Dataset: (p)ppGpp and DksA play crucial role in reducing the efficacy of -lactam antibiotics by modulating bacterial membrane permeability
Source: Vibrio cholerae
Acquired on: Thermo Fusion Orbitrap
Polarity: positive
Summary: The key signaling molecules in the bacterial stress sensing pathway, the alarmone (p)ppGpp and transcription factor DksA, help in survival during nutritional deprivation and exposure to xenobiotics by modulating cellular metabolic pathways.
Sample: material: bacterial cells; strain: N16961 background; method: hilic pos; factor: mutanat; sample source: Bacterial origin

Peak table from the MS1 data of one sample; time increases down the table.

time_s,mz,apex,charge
956,253.180,4.5e3,-
958,129.102,4.4e3,-
958,310.820,4.4e3,-
959,200.184,5.0e3,-
961,144.066,4.8e3,-
963,328.736,4.9e3,-
963,274.246,4.8e3,-
965,485.074,4.8e3,-
965,392.652,4.6e3,-
967,134.063,5.3e3,-
967,520.630,4.4e3,-
967,97.101,4.3e3,-
968,124.039,3.0e4,-
968,176.023,1.1e4,-
970,125.071,7.5e3,-
970,262.978,5.0e3,-
970,246.790,4.6e3,-
970,183.138,4.5e3,-
974,334.865,4.7e3,-
974,115.088,4.4e3,-
974,253.216,4.4e3,-
977,160.046,6.4e3,-
979,104.071,9.5e3,-
979,195.123,8.8e3,-
979,226.159,7.8e3,-
981,274.827,5.4e3,-
981,468.582,4.6e3,-
983,124.024,5.9e3,-
984,298.221,5.2e3,-
988,584.609,4.4e3,-
990,484.556,4.9e3,-
990,406.744,4.5e3,-
990,360.717,4.3e3,-
995,596.704,4.8e3,-
997,84.045,4.9e3,-
997,127.112,4.9e3,-
998,197.154,8.1e3,-
998,538.163,4.5e3,-
1000,184.045,2.0e4,-
1000,274.827,5.4e3,-
1000,153.091,4.9e3,-
1000,310.820,4.4e3,-
1000,484.653,4.3e3,-
1002,175.133,9.5e3,-
1002,113.060,4.4e3,-
1002,347.316,4.4e3,-
1002,116.107,4.3e3,-
1004,366.725,4.5e3,-
1006,98.975,1.3e4,-
1006,302.746,5.0e3,-
1006,280.276,4.3e3,-
1007,248.782,4.6e3,-
1009,116.017,1.1e4,-
1009,175.133,9.0e3,-
1009,332.811,4.9e3,-
1013,200.173,9.4e3,-
1014,158.013,4.7e4,-
1014,268.104,7.1e3,-
1014,253.216,4.3e3,-
1016,278.952,1.3e4,-
1016,136.076,7.6e3,-
1016,201.149,5.9e3,-
1016,137.046,4.9e3,-
1018,217.050,4.9e3,-
1018,306.272,4.6e3,-
1020,171.149,4.3e4,-
1020,219.018,1.0e4,-
1020,139.050,8.4e3,-
1020,157.086,4.5e3,-
1022,374.686,4.4e3,-
1022,298.221,4.3e3,-
1023,276.253,6.5e3,-
1025,289.274,3.1e4,-
1025,101.060,1.7e4,-
1027,149.023,4.7e4,-
1027,239.201,4.8e3,-
1027,288.782,4.4e3,-
1029,287.222,5.8e4,-
1029,202.056,6.5e3,-
1029,248.230,4.7e3,-
1029,211.169,4.5e3,-
1030,158.997,1.2e4,-
1030,217.216,8.8e3,-
1034,71.086,1.7e4,-
1036,167.143,4.8e3,-
1037,195.123,9.8e3,-
1037,207.174,8.0e3,-
1037,466.149,6.6e3,-
1039,297.169,9.9e3,-
1039,421.322,6.5e3,-
1039,315.212,5.1e3,-
1039,169.037,4.8e3,-
1039,366.731,4.6e3,-
1041,537.166,8.1e3,-
1041,188.128,5.4e3,-
1041,345.087,5.0e3,-
1041,392.658,4.9e3,-
1043,215.164,8.3e3,-
1043,253.180,5.3e3,-
1043,376.788,5.1e3,-
